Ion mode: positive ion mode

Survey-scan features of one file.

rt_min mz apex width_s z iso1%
4.15 660.120 1.0e1 4 - -
4.16 1182.212 4.1e1 3 - -
4.16 310.038 2.2e1 3 - -
4.16 141.054 1.4e1 2 - -
4.17 619.056 5.3e1 3 - -
4.17 592.108 4.1e1 4 - -
4.17 330.551 3.1e1 5 - -
4.17 1151.276 2.4e1 3 - -
4.17 665.068 2.3e1 5 - -
4.21 112.016 1.4e1 4 - -
4.24 110.018 1.8e1 4 - -
4.26 156.968 1.1e1 5 - -
4.28 529.040 2.4e1 3 - -
4.28 648.582 1.9e1 4 - -
4.28 112.015 1.8e1 9 - -
4.28 449.118 1.1e1 4 - -
4.30 1243.246 4.1e1 3 - -
4.30 650.078 2.9e1 3 - -
4.31 128.948 5.4e1 5 - -
4.32 145.933 1.7e1 3 - -
4.33 339.075 2.3e1 4 - -
4.33 158.003 1.3e1 11 - -
4.34 182.970 1.5e1 3 - -
4.34 100.508 1.1e1 10 - -
4.36 186.957 3.8e1 8 - -
4.36 111.984 1.7e1 4 - -
4.36 741.194 2.7e1 4 - -
4.37 115.963 1.3e1 5 - -
4.39 179.069 6.5e1 2 - -
4.39 755.172 2.3e1 4 - -
4.39 117.939 1.2e1 5 - -
4.40 147.040 1.6e1 4 - -
4.40 813.137 1.3e1 3 - -
4.41 771.199 2.6e1 4 - -
4.41 111.982 1.4e1 3 - -
4.41 790.219 6.0e1 3 - -
4.42 647.158 6.9e1 4 1 37
4.42 679.090 4.9e1 3 - -
4.42 463.120 4.1e1 4 - -
4.42 114.972 1.8e1 3 - -
4.43 219.099 2.8e1 4 - -
4.43 340.047 1.8e1 3 - -
4.45 114.074 1.0e1 8 - -
4.47 156.970 9.9e0 3 - -
4.48 112.013 1.8e1 2 - -
4.49 115.967 1.6e1 6 - -
4.50 611.159 2.1e1 8 - -
4.50 737.391 2.0e1 4 - -
4.50 580.168 1.1e1 5 - -
4.51 771.218 2.1e1 3 - -
4.51 145.929 1.8e1 10 - -
4.52 536.210 2.1e1 3 - -
4.52 111.980 2.0e1 11 - -
4.53 157.999 1.4e1 4 - -
4.54 141.958 4.2e1 16 - -
4.54 682.142 2.9e1 3 - -
4.55 186.957 4.1e1 7 - -
4.55 280.168 1.3e1 3 - -
4.55 111.519 1.0e1 5 - -
4.56 112.014 1.9e1 6 - -
4.56 139.983 1.0e1 8 - -
4.57 114.973 1.3e1 10 - -
4.57 110.017 1.5e1 15 - -
4.58 757.195 3.9e1 3 - -
4.59 128.953 5.6e1 36 - -
4.59 596.176 2.0e1 4 - -
4.59 145.926 1.4e1 8 - -
4.59 100.504 1.1e1 3 - -
4.59 143.959 9.7e0 6 - -
4.63 186.960 4.8e1 5 - -
4.63 577.155 2.9e1 11 - -
4.63 159.968 1.3e1 5 - -
4.63 481.219 1.3e1 5 - -
4.63 163.135 1.5e1 4 - -
4.63 671.173 1.1e1 3 - -
4.65 193.083 2.4e1 3 - -
4.65 112.018 1.9e1 6 - -
4.65 100.509 1.5e1 2 - -
4.65 112.955 1.2e1 7 - -
4.66 543.182 6.8e1 4 - -
4.66 593.151 5.7e1 4 - -
4.66 669.167 4.9e1 3 - -
4.67 609.172 1.7e1 4 - -
4.67 788.214 1.5e1 9 - -
4.68 165.058 3.5e1 4 - -
4.68 540.236 2.3e1 4 - -
4.68 344.266 1.0e1 3 - -
4.69 360.168 2.6e1 3 - -
4.70 577.161 3.7e1 6 1 32
4.71 186.955 4.1e1 11 - -
4.71 111.981 1.9e1 6 - -
4.73 112.015 2.4e1 8 - -
4.74 339.077 6.3e1 4 - -
4.74 115.967 1.8e1 6 - -
4.74 450.116 2.4e1 3 - -
4.75 128.951 5.7e1 4 - -
4.75 655.190 2.6e1 3 - -
4.76 344.262 1.2e1 2 - -
4.77 479.120 3.3e1 2 - -
4.78 111.984 2.1e1 5 - -
4.79 145.927 1.6e1 6 - -
4.79 114.970 1.5e1 16 - -
4.79 141.958 4.9e1 16 - -
4.80 595.165 4.6e1 4 - -
4.82 186.959 3.6e1 4 - -
4.82 207.068 1.6e1 4 - -
4.85 375.010 4.7e1 4 - -
4.85 171.990 1.3e1 4 - -
4.85 177.054 4.9e1 5 - -
4.85 854.133 4.5e1 3 - -
4.85 823.183 4.3e1 4 - -
4.85 195.062 2.0e1 4 - -
4.85 856.123 1.6e1 4 - -
4.85 158.001 1.5e1 5 - -
4.86 763.183 4.1e1 2 1 43
4.86 1595.320 2.6e1 4 - -
4.86 428.565 1.1e1 3 - -
4.87 1594.344 2.5e1 4 - -
4.87 812.663 1.5e1 3 - -
4.87 824.614 1.4e1 4 - -
4.87 414.064 1.4e1 4 - -
4.88 779.173 1.2e1 4 - -
4.90 347.074 5.5e1 2 - -
4.91 509.125 3.6e1 5 - -
4.92 596.163 1.7e1 4 - -
4.93 110.017 1.7e1 5 - -
4.94 139.989 9.8e0 7 - -
4.95 112.962 2.3e1 3 - -
4.95 578.167 1.7e1 3 - -
4.96 207.067 3.9e1 4 - -
4.96 112.014 2.0e1 4 - -
4.96 515.148 4.9e1 4 - -
4.96 273.165 2.3e1 4 - -
4.96 110.020 1.9e1 10 - -
4.96 579.164 1.7e1 4 - -
4.96 401.164 1.2e1 3 - -
4.97 158.004 1.2e1 5 - -
4.98 141.960 4.4e1 8 - -
4.99 182.188 3.2e1 5 - -
5.00 771.220 4.4e1 3 - -
5.00 671.187 4.3e1 5 - -
5.00 114.973 1.5e1 3 - -
5.00 169.974 1.5e1 8 - -
5.00 348.067 1.0e1 5 - -
5.01 169.970 1.4e1 4 - -
5.02 128.954 4.7e1 5 - -
5.02 595.168 4.2e1 9 - -
5.02 182.978 1.8e1 5 - -
5.02 112.959 1.5e1 7 - -
5.03 113.963 5.7e1 10 - -
5.03 159.962 1.3e1 3 - -
5.04 158.002 1.6e1 6 - -
5.04 117.962 9.1e0 6 - -
5.05 594.280 2.2e1 12 - -
5.06 655.195 2.9e1 4 - -
5.07 569.304 2.7e1 3 - -
5.07 569.824 1.4e1 4 - -
5.08 128.951 6.0e1 17 - -
5.10 141.959 4.9e1 13 - -
5.11 100.505 1.3e1 10 - -
5.11 114.969 1.2e1 8 - -
5.12 186.956 4.6e1 31 - -
5.12 112.017 2.2e1 6 - -
5.16 801.225 4.1e1 3 - -
5.16 787.223 1.0e1 5 - -
5.17 141.962 4.2e1 5 - -
5.18 145.931 2.0e1 6 - -
5.18 111.984 2.6e1 14 - -
5.18 639.212 2.1e1 4 - -
5.19 112.014 2.3e1 9 - -
5.19 799.166 2.0e1 3 - -
5.19 159.968 1.3e1 6 - -
5.19 139.981 1.1e1 3 - -
5.20 117.934 1.1e1 4 - -
5.20 655.187 1.1e1 4 - -
5.22 115.965 1.7e1 12 - -
5.23 158.004 1.3e1 3 - -
5.24 354.085 2.5e1 3 - -
5.24 123.042 1.7e1 4 - -
5.25 862.174 1.0e1 2 - -
5.26 112.955 1.2e1 10 - -
5.28 401.164 2.0e1 5 - -
5.29 771.236 2.2e1 4 - -
5.29 588.082 6.3e1 4 1 32
5.29 496.133 4.9e1 2 - -
5.29 1007.241 2.2e1 3 - -
5.30 1038.164 5.9e1 3 1 83
5.30 830.180 2.9e1 5 1 43
5.30 169.977 1.5e1 6 - -
5.30 171.996 1.4e1 7 - -
5.30 492.658 1.2e1 4 - -
5.32 592.052 4.5e1 4 - -
5.32 546.048 1.5e1 6 - -
5.32 757.195 1.0e1 4 - -
5.33 214.177 4.3e1 4 - -
5.33 149.948 1.1e1 7 - -
5.34 508.125 1.7e1 4 - -
5.34 182.987 1.0e1 5 - -
5.34 149.136 1.1e1 5 - -
5.36 195.137 2.4e1 5 - -
